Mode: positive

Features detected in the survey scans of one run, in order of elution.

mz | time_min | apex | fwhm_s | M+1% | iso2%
414.242 | 17.18 | 1.8e1 | 4 | - | -
617.531 | 17.19 | 6.1e1 | 6 | - | -
684.156 | 17.19 | 5.0e1 | 4 | - | -
657.545 | 17.19 | 4.9e1 | 6 | - | -
558.457 | 17.19 | 3.8e1 | 7 | - | -
537.483 | 17.19 | 3.7e1 | 8 | - | -
197.973 | 17.19 | 1.6e1 | 10 | - | -
421.309 | 17.20 | 7.7e1 | 5 | - | -
562.486 | 17.20 | 7.3e1 | 19 | - | -
676.607 | 17.20 | 7.0e1 | 7 | - | -
588.500 | 17.20 | 5.8e1 | 13 | - | -
537.473 | 17.20 | 4.2e1 | 7 | - | -
728.637 | 17.20 | 4.0e1 | 7 | - | -
495.432 | 17.20 | 1.8e1 | 7 | - | -
540.512 | 17.21 | 6.5e1 | 5 | - | -
690.614 | 17.21 | 5.9e1 | 8 | - | -
603.510 | 17.21 | 5.9e1 | 4 | - | -
567.523 | 17.21 | 5.0e1 | 12 | - | -
520.441 | 17.21 | 4.2e1 | 6 | - | -
469.895 | 17.21 | 4.1e1 | 11 | - | -
170.096 | 17.21 | 1.9e1 | 5 | - | -
602.511 | 17.22 | 8.3e1 | 12 | - | -
536.477 | 17.22 | 6.8e1 | 27 | - | -
577.498 | 17.22 | 4.8e1 | 6 | - | -
661.580 | 17.22 | 4.5e1 | 5 | - | -
573.476 | 17.22 | 4.3e1 | 18 | - | -
215.120 | 17.22 | 3.1e1 | 8 | - | -
571.444 | 17.22 | 2.9e1 | 4 | - | -
507.435 | 17.22 | 2.1e1 | 4 | - | -
766.661 | 17.22 | 1.8e1 | 4 | - | -
595.549 | 17.23 | 6.6e1 | 19 | - | -
538.490 | 17.23 | 6.2e1 | 4 | 56 | -
653.627 | 17.23 | 3.8e1 | 2 | - | -
561.465 | 17.23 | 3.6e1 | 8 | - | -
717.615 | 17.23 | 2.9e1 | 4 | - | -
605.535 | 17.23 | 6.7e1 | 10 | - | -
619.542 | 17.23 | 6.6e1 | 26 | - | -
581.536 | 17.23 | 6.4e1 | 5 | - | -
663.620 | 17.23 | 4.9e1 | 10 | - | -
687.605 | 17.23 | 3.2e1 | 3 | - | -
496.449 | 17.23 | 3.0e1 | 3 | - | -
619.389 | 17.23 | 2.8e1 | 10 | - | -
541.508 | 17.23 | 2.5e1 | 6 | - | -
464.366 | 17.23 | 2.3e1 | 5 | - | -
102.092 | 17.23 | 2.3e1 | 4 | - | -
645.551 | 17.24 | 6.7e1 | 3 | - | -
635.569 | 17.24 | 6.3e1 | 13 | - | -
522.465 | 17.24 | 4.9e1 | 5 | - | -
572.471 | 17.24 | 4.3e1 | 18 | - | -
611.586 | 17.24 | 4.1e1 | 4 | - | -
701.617 | 17.24 | 3.0e1 | 5 | - | -
827.336 | 17.24 | 2.2e1 | 5 | - | -
500.487 | 17.24 | 2.0e1 | 3 | - | -
617.522 | 17.25 | 6.5e1 | 4 | - | -
588.493 | 17.25 | 5.8e1 | 5 | - | -
656.553 | 17.25 | 5.5e1 | 4 | - | -
615.506 | 17.25 | 5.2e1 | 9 | - | -
651.609 | 17.25 | 5.2e1 | 3 | - | -
589.501 | 17.25 | 4.3e1 | 8 | - | -
555.519 | 17.25 | 3.6e1 | 11 | - | -
102.131 | 17.25 | 3.4e1 | 17 | - | -
529.377 | 17.25 | 2.2e1 | 4 | - | -
665.526 | 17.25 | 2.2e1 | 4 | - | -
554.523 | 17.26 | 6.5e1 | 11 | - | -
591.510 | 17.26 | 6.1e1 | 5 | - | -
443.299 | 17.26 | 5.2e1 | 18 | - | -
698.595 | 17.26 | 4.1e1 | 6 | - | -
665.622 | 17.26 | 3.8e1 | 3 | - | -
512.477 | 17.26 | 3.8e1 | 8 | - | -
736.648 | 17.26 | 3.6e1 | 6 | - | -
758.688 | 17.26 | 2.8e1 | 6 | - | -
611.464 | 17.26 | 2.5e1 | 4 | - | -
517.408 | 17.26 | 2.2e1 | 5 | - | -
530.810 | 17.26 | 2.0e1 | 6 | - | -
737.714 | 17.26 | 1.9e1 | 2 | - | -
678.636 | 17.27 | 8.0e1 | 6 | - | -
658.565 | 17.27 | 7.2e1 | 15 | - | -
676.619 | 17.27 | 7.0e1 | 11 | - | -
677.608 | 17.27 | 5.5e1 | 5 | - | -
647.576 | 17.27 | 5.4e1 | 16 | - | -
583.552 | 17.27 | 3.6e1 | 6 | - | -
607.551 | 17.28 | 6.5e1 | 5 | - | -
565.507 | 17.28 | 6.1e1 | 12 | - | -
526.493 | 17.28 | 5.9e1 | 27 | - | -
567.516 | 17.28 | 5.8e1 | 3 | - | -
482.429 | 17.28 | 2.6e1 | 12 | - | -
478.399 | 17.28 | 1.9e1 | 15 | - | -
186.141 | 17.28 | 1.6e1 | 4 | - | -
574.478 | 17.28 | 5.8e1 | 3 | - | -
666.644 | 17.28 | 5.1e1 | 3 | - | -
673.575 | 17.28 | 4.7e1 | 8 | - | -
603.519 | 17.28 | 4.7e1 | 3 | - | -
399.284 | 17.28 | 3.8e1 | 7 | - | -
553.513 | 17.28 | 3.8e1 | 4 | - | -
601.494 | 17.28 | 3.2e1 | 3 | - | -
612.593 | 17.28 | 3.0e1 | 5 | - | -
523.455 | 17.28 | 2.9e1 | 4 | - | -
511.471 | 17.28 | 2.8e1 | 6 | - | -
697.602 | 17.28 | 2.6e1 | 6 | - | -
544.447 | 17.28 | 2.5e1 | 8 | - | -
103.961 | 17.28 | 1.6e1 | 7 | - | -
421.301 | 17.29 | 8.5e1 | 12 | - | -
577.505 | 17.29 | 5.5e1 | 5 | - | -
129.991 | 17.29 | 5.0e1 | 11 | - | -
498.868 | 17.29 | 2.6e1 | 5 | - | -
667.532 | 17.29 | 2.4e1 | 4 | - | -
614.511 | 17.30 | 6.1e1 | 14 | - | -
600.495 | 17.30 | 4.6e1 | 8 | - | -
611.579 | 17.30 | 4.4e1 | 3 | - | -
693.646 | 17.30 | 3.7e1 | 6 | - | -
535.456 | 17.30 | 3.4e1 | 8 | - | -
644.555 | 17.31 | 7.1e1 | 31 | - | -
623.579 | 17.31 | 6.5e1 | 10 | - | -
684.592 | 17.31 | 4.9e1 | 14 | - | -
686.475 | 17.31 | 4.7e1 | 3 | - | -
668.564 | 17.31 | 4.3e1 | 8 | - | -
506.436 | 17.31 | 2.9e1 | 13 | - | -
492.420 | 17.31 | 2.0e1 | 5 | - | -
719.554 | 17.31 | 1.7e1 | 4 | - | -
684.577 | 17.32 | 4.4e1 | 7 | - | -
531.344 | 17.32 | 3.6e1 | 4 | - | -
478.392 | 17.32 | 1.6e1 | 8 | - | -
660.586 | 17.33 | 8.6e1 | 26 | - | -
652.593 | 17.33 | 7.6e1 | 4 | - | -
630.542 | 17.33 | 7.2e1 | 23 | - | -
730.638 | 17.33 | 4.6e1 | 5 | - | -
712.607 | 17.33 | 4.5e1 | 15 | - | -
496.447 | 17.33 | 3.0e1 | 3 | - | -
576.504 | 17.34 | 7.7e1 | 5 | - | -
674.596 | 17.34 | 7.3e1 | 26 | 61 | -
548.478 | 17.34 | 6.6e1 | 11 | - | -
619.551 | 17.34 | 6.4e1 | 7 | - | -
524.480 | 17.34 | 6.3e1 | 26 | - | -
560.469 | 17.34 | 5.4e1 | 9 | - | -
643.534 | 17.34 | 4.1e1 | 7 | - | -
584.571 | 17.34 | 3.8e1 | 10 | - | -
655.546 | 17.34 | 3.5e1 | 4 | - | -
401.914 | 17.34 | 3.1e1 | 5 | - | -
598.486 | 17.34 | 2.9e1 | 3 | - | -
678.622 | 17.34 | 7.8e1 | 15 | - | -
548.473 | 17.34 | 6.8e1 | 23 | - | -
682.593 | 17.34 | 6.0e1 | 4 | - | -
567.522 | 17.34 | 5.9e1 | 10 | - | -
469.901 | 17.34 | 3.4e1 | 4 | - | -
493.408 | 17.34 | 1.6e1 | 5 | - | -
624.586 | 17.35 | 8.1e1 | 8 | - | -
631.535 | 17.35 | 5.8e1 | 6 | - | -
575.472 | 17.35 | 5.3e1 | 7 | - | -
597.558 | 17.35 | 3.8e1 | 4 | - | -
508.442 | 17.35 | 3.6e1 | 5 | - | -
102.133 | 17.35 | 3.1e1 | 5 | - | -
494.429 | 17.35 | 2.6e1 | 6 | - | -
579.512 | 17.36 | 6.4e1 | 5 | - | -
577.507 | 17.36 | 4.9e1 | 4 | - | -
534.466 | 17.36 | 4.6e1 | 8 | - | -
586.493 | 17.36 | 4.5e1 | 4 | - | -
455.282 | 17.36 | 4.1e1 | 6 | - | -
443.304 | 17.36 | 3.7e1 | 6 | - | -
539.486 | 17.36 | 3.3e1 | 7 | - | -
498.868 | 17.36 | 3.1e1 | 4 | - | -
146.982 | 17.36 | 2.8e1 | 5 | - | -
637.479 | 17.36 | 2.6e1 | 3 | - | -
806.688 | 17.36 | 1.8e1 | 5 | - | -
158.964 | 17.37 | 6.9e1 | 24 | - | -
628.527 | 17.37 | 5.6e1 | 13 | - | -
561.462 | 17.37 | 3.5e1 | 5 | - | -
714.614 | 17.37 | 3.4e1 | 5 | - | -
521.447 | 17.37 | 3.0e1 | 4 | - | -
304.962 | 17.37 | 2.9e1 | 11 | - | -
557.446 | 17.37 | 2.8e1 | 4 | - | -
664.621 | 17.38 | 5.7e1 | 3 | - | -
603.519 | 17.38 | 5.0e1 | 4 | - | -
670.572 | 17.38 | 4.5e1 | 23 | - | -
738.647 | 17.38 | 2.9e1 | 4 | - | -
523.467 | 17.38 | 2.9e1 | 4 | - | -
527.485 | 17.38 | 2.2e1 | 4 | - | -
508.897 | 17.38 | 1.9e1 | 8 | - | -
265.954 | 17.39 | 8.1e1 | 16 | - | -
616.516 | 17.39 | 8.0e1 | 3 | - | -
702.635 | 17.39 | 6.8e1 | 4 | - | -
686.590 | 17.39 | 5.0e1 | 4 | - | -
570.562 | 17.39 | 3.4e1 | 6 | - | -
217.105 | 17.39 | 2.0e1 | 7 | - | -
602.514 | 17.39 | 7.3e1 | 15 | - | -
645.549 | 17.39 | 5.9e1 | 3 | - | -
601.493 | 17.39 | 4.4e1 | 6 | - | -
546.459 | 17.39 | 4.3e1 | 24 | - | -
352.334 | 17.39 | 4.2e1 | 3 | - | -
505.425 | 17.39 | 2.0e1 | 5 | - | -
776.689 | 17.39 | 1.9e1 | 5 | - | -
741.631 | 17.39 | 1.9e1 | 6 | - | -
745.653 | 17.39 | 1.5e1 | 4 | - | -
632.553 | 17.40 | 8.2e1 | 4 | - | -
591.510 | 17.40 | 6.1e1 | 15 | - | -
647.563 | 17.40 | 5.9e1 | 9 | - | -
670.553 | 17.40 | 4.8e1 | 3 | - | -
583.550 | 17.40 | 4.6e1 | 11 | - | -
587.477 | 17.40 | 4.4e1 | 8 | - | -
217.100 | 17.40 | 1.9e1 | 6 | - | -
623.583 | 17.41 | 5.9e1 | 6 | - | -
563.483 | 17.41 | 4.4e1 | 13 | - | -
537.479 | 17.41 | 3.8e1 | 5 | - | -
688.608 | 17.42 | 7.3e1 | 13 | - | -
338.323 | 17.42 | 6.9e1 | 17 | - | -
680.618 | 17.42 | 6.6e1 | 6 | - | -
694.622 | 17.42 | 6.3e1 | 4 | - | -
639.594 | 17.42 | 5.1e1 | 4 | - | -
215.122 | 17.42 | 3.4e1 | 6 | - | -
756.656 | 17.42 | 2.9e1 | 5 | - | -
593.541 | 17.43 | 6.2e1 | 3 | - | -
124.090 | 17.43 | 1.5e1 | 8 | - | -
564.508 | 17.44 | 8.1e1 | 13 | - | -
609.555 | 17.44 | 6.5e1 | 12 | - | -
663.594 | 17.44 | 5.7e1 | 7 | - | -
794.368 | 17.44 | 5.5e1 | 3 | - | -
510.461 | 17.44 | 4.8e1 | 8 | - | -
503.385 | 17.44 | 1.6e1 | 3 | - | -
644.550 | 17.45 | 8.2e1 | 11 | - | -
552.512 | 17.45 | 8.2e1 | 3 | - | -
904.436 | 17.45 | 7.9e1 | 4 | - | -
754.355 | 17.45 | 6.0e1 | 4 | - | -
1001.401 | 17.45 | 5.2e1 | 4 | - | -
615.503 | 17.45 | 4.7e1 | 6 | - | -
839.389 | 17.45 | 4.0e1 | 3 | - | -
653.613 | 17.45 | 4.0e1 | 4 | - | -
1069.380 | 17.45 | 1.9e1 | 3 | - | -
690.612 | 17.45 | 7.3e1 | 3 | - | -
661.582 | 17.45 | 4.5e1 | 3 | - | -
1221.638 | 17.45 | 3.9e1 | 5 | 85 | -
102.096 | 17.45 | 2.2e1 | 10 | - | -
339.326 | 17.45 | 1.5e1 | 3 | - | -
582.549 | 17.46 | 8.4e1 | 9 | - | -
702.618 | 17.46 | 4.9e1 | 5 | - | -
597.579 | 17.46 | 3.9e1 | 5 | - | -
587.474 | 17.46 | 3.7e1 | 3 | - | -
671.555 | 17.46 | 3.3e1 | 4 | - | -
532.440 | 17.46 | 3.2e1 | 9 | - | -
603.511 | 17.47 | 5.9e1 | 6 | - | -
673.584 | 17.47 | 3.4e1 | 4 | - | -
758.660 | 17.47 | 2.7e1 | 3 | - | -
766.659 | 17.47 | 2.2e1 | 5 | - | -
544.439 | 17.47 | 2.1e1 | 4 | - | -
492.426 | 17.47 | 2.0e1 | 5 | - | -
658.574 | 17.48 | 6.5e1 | 4 | - | -
581.533 | 17.48 | 6.3e1 | 15 | - | -
574.488 | 17.48 | 6.3e1 | 22 | - | -
586.478 | 17.48 | 4.6e1 | 6 | - | -
730.642 | 17.48 | 3.9e1 | 8 | - | -
506.426 | 17.48 | 3.6e1 | 5 | - | -
496.445 | 17.48 | 3.4e1 | 4 | - | -
639.496 | 17.48 | 2.5e1 | 5 | - | -
487.318 | 17.48 | 2.2e1 | 4 | - | -
652.611 | 17.49 | 7.1e1 | 9 | - | -
607.543 | 17.49 | 7.0e1 | 21 | - | -
588.499 | 17.49 | 6.0e1 | 8 | - | -
686.604 | 17.49 | 5.7e1 | 5 | - | -
645.553 | 17.49 | 5.4e1 | 13 | - | -
643.537 | 17.49 | 4.4e1 | 12 | - | -
571.446 | 17.49 | 3.2e1 | 8 | - | -
523.461 | 17.49 | 2.9e1 | 7 | - | -
605.860 | 17.49 | 2.4e1 | 4 | - | -
961.505 | 17.49 | 2.2e1 | 6 | - | -
562.492 | 17.50 | 7.7e1 | 9 | - | -
538.496 | 17.50 | 6.4e1 | 7 | - | -
666.626 | 17.50 | 6.1e1 | 4 | - | -
668.583 | 17.50 | 5.6e1 | 5 | - | -
617.517 | 17.50 | 5.5e1 | 4 | - | -
584.560 | 17.50 | 4.4e1 | 6 | - | -
549.475 | 17.50 | 3.8e1 | 8 | - | -
533.433 | 17.50 | 2.6e1 | 4 | - | -
215.122 | 17.50 | 2.4e1 | 4 | - | -
513.482 | 17.50 | 2.1e1 | 5 | - | -
478.403 | 17.50 | 1.9e1 | 8 | - | -
468.421 | 17.50 | 1.8e1 | 6 | - | -
616.526 | 17.50 | 7.4e1 | 13 | - | -
522.461 | 17.50 | 5.0e1 | 16 | - | -
651.610 | 17.50 | 4.8e1 | 8 | - | -
551.491 | 17.50 | 4.8e1 | 22 | - | -
362.914 | 17.50 | 3.5e1 | 6 | - | -
557.415 | 17.50 | 3.0e1 | 5 | - | -
518.419 | 17.50 | 2.9e1 | 4 | - | -
566.843 | 17.50 | 2.7e1 | 12 | - | -
197.969 | 17.50 | 2.1e1 | 7 | - | -
493.408 | 17.50 | 1.5e1 | 4 | - | -
638.597 | 17.51 | 7.7e1 | 5 | - | -
641.528 | 17.51 | 3.9e1 | 4 | - | -
498.467 | 17.51 | 3.6e1 | 8 | - | -
512.479 | 17.51 | 3.5e1 | 8 | - | -
443.290 | 17.51 | 2.3e1 | 8 | - | -
552.505 | 17.52 | 8.6e1 | 9 | - | -
664.615 | 17.52 | 8.2e1 | 4 | - | -
550.486 | 17.52 | 7.1e1 | 7 | - | -
589.500 | 17.52 | 5.0e1 | 15 | - | -
700.598 | 17.52 | 4.3e1 | 4 | - | -
556.532 | 17.52 | 3.4e1 | 9 | - | -
480.413 | 17.52 | 3.1e1 | 6 | - | -
511.454 | 17.52 | 2.4e1 | 4 | - | -
959.481 | 17.52 | 2.3e1 | 7 | - | -
686.454 | 17.52 | 1.8e1 | 5 | - | -
672.581 | 17.53 | 5.8e1 | 17 | - | -
631.541 | 17.53 | 5.5e1 | 16 | - | -
716.626 | 17.53 | 5.0e1 | 6 | - | -
521.439 | 17.53 | 2.5e1 | 5 | - | -
103.959 | 17.53 | 1.6e1 | 4 | - | -
529.375 | 17.53 | 1.5e1 | 3 | - | -
579.509 | 17.54 | 7.1e1 | 3 | - | -
621.562 | 17.54 | 5.7e1 | 11 | - | -
575.473 | 17.54 | 5.3e1 | 4 | - | -
684.577 | 17.54 | 4.5e1 | 13 | - | -
572.472 | 17.54 | 4.3e1 | 12 | - | -
506.434 | 17.54 | 3.3e1 | 6 | - | -
559.451 | 17.54 | 3.3e1 | 5 | - | -
507.430 | 17.54 | 2.4e1 | 4 | - | -
564.503 | 17.55 | 7.6e1 | 7 | - | -
658.565 | 17.55 | 7.3e1 | 4 | - | -
182.187 | 17.55 | 5.4e1 | 14 | - | -
1021.561 | 17.55 | 5.0e1 | 5 | - | -
601.494 | 17.55 | 4.4e1 | 5 | - | -
560.474 | 17.55 | 4.3e1 | 8 | - | -
508.443 | 17.55 | 3.7e1 | 9 | - | -
744.670 | 17.55 | 3.3e1 | 4 | - | -
494.433 | 17.55 | 2.9e1 | 7 | - | -
576.502 | 17.56 | 7.5e1 | 8 | - | -
674.603 | 17.56 | 6.9e1 | 9 | 63 | 106
577.508 | 17.56 | 6.1e1 | 6 | - | -
679.592 | 17.56 | 4.9e1 | 6 | - | -
665.608 | 17.56 | 4.2e1 | 8 | - | -
712.614 | 17.56 | 3.2e1 | 5 | - | -
525.471 | 17.56 | 3.2e1 | 3 | - | -
545.444 | 17.56 | 3.0e1 | 6 | - | -
215.118 | 17.56 | 3.0e1 | 6 | - | -
731.657 | 17.56 | 2.8e1 | 2 | - | -
505.400 | 17.56 | 2.2e1 | 5 | - | -
593.528 | 17.56 | 6.7e1 | 21 | - | -
635.576 | 17.56 | 6.3e1 | 8 | - | -
565.497 | 17.56 | 6.2e1 | 6 | - | -
633.557 | 17.56 | 6.0e1 | 21 | - | -
536.480 | 17.56 | 5.0e1 | 7 | - | -
568.528 | 17.57 | 7.2e1 | 9 | - | -
708.647 | 17.57 | 5.2e1 | 6 | - | -
587.482 | 17.57 | 3.8e1 | 7 | - | -
486.463 | 17.57 | 1.8e1 | 4 | - | -
582.546 | 17.58 | 7.3e1 | 14 | - | -
646.556 | 17.58 | 6.9e1 | 5 | - | -
469.903 | 17.58 | 4.1e1 | 5 | - | -
186.146 | 17.58 | 3.2e1 | 7 | - | -
573.475 | 17.58 | 3.1e1 | 5 | - | -
102.132 | 17.59 | 4.6e1 | 9 | - | -
578.514 | 17.60 | 8.7e1 | 11 | - | -
326.862 | 17.60 | 3.6e1 | 4 | - | -
524.486 | 17.60 | 3.5e1 | 3 | - | -
685.580 | 17.60 | 2.5e1 | 4 | - | -
688.589 | 17.61 | 6.2e1 | 7 | - | -
605.524 | 17.61 | 6.0e1 | 5 | - | -
105.959 | 17.61 | 4.6e1 | 6 | - | -
599.481 | 17.61 | 3.4e1 | 6 | - | -
441.278 | 17.61 | 5.1e1 | 7 | - | -
129.990 | 17.61 | 4.4e1 | 21 | - | -
530.809 | 17.61 | 3.6e1 | 8 | - | -
583.557 | 17.62 | 3.4e1 | 5 | - | -
530.800 | 17.62 | 2.6e1 | 7 | - | -
533.430 | 17.63 | 3.3e1 | 3 | - | -
639.594 | 17.64 | 4.4e1 | 8 | - | -
1022.564 | 17.64 | 4.4e1 | 8 | - | -
563.488 | 17.64 | 4.3e1 | 5 | - | -
959.514 | 17.64 | 2.4e1 | 4 | - | -
215.115 | 17.64 | 2.4e1 | 4 | - | -
802.729 | 17.65 | 6.1e1 | 12 | - | -
602.509 | 17.65 | 5.9e1 | 5 | - | -
548.470 | 17.65 | 4.3e1 | 5 | - | -
600.493 | 17.65 | 4.1e1 | 13 | - | -
681.582 | 17.65 | 3.1e1 | 5 | - | -
673.833 | 17.66 | 6.0e1 | 7 | - | -
579.511 | 17.66 | 4.8e1 | 7 | - | -
1246.635 | 17.66 | 4.4e1 | 3 | - | -
1210.600 | 17.66 | 3.2e1 | 3 | - | -
512.479 | 17.66 | 2.9e1 | 7 | - | -
1045.678 | 17.66 | 2.6e1 | 8 | - | -
735.703 | 17.66 | 1.8e1 | 6 | - | -
700.598 | 17.67 | 5.2e1 | 4 | - | -
666.758 | 17.67 | 4.9e1 | 9 | - | -
615.503 | 17.67 | 4.4e1 | 3 | - | -
496.450 | 17.67 | 3.1e1 | 5 | - | -
611.574 | 17.67 | 3.0e1 | 5 | - | -
940.696 | 17.67 | 1.8e1 | 4 | - | -
564.512 | 17.67 | 6.6e1 | 4 | - | -
1178.657 | 17.67 | 5.9e1 | 6 | - | -
556.529 | 17.67 | 2.8e1 | 4 | - | -
635.828 | 17.67 | 2.3e1 | 5 | - | -
498.459 | 17.67 | 1.8e1 | 5 | - | -
741.809 | 17.68 | 6.3e1 | 11 | - | -
1149.681 | 17.68 | 3.6e1 | 3 | - | -
660.579 | 17.69 | 7.6e1 | 11 | - | -
1110.678 | 17.69 | 5.9e1 | 10 | - | -
607.551 | 17.69 | 5.8e1 | 3 | - | -
644.548 | 17.69 | 5.6e1 | 6 | - | -
938.684 | 17.69 | 5.3e1 | 9 | - | -
540.500 | 17.69 | 5.2e1 | 5 | - | -
649.570 | 17.69 | 5.0e1 | 6 | - | -
1006.665 | 17.69 | 4.8e1 | 7 | - | -
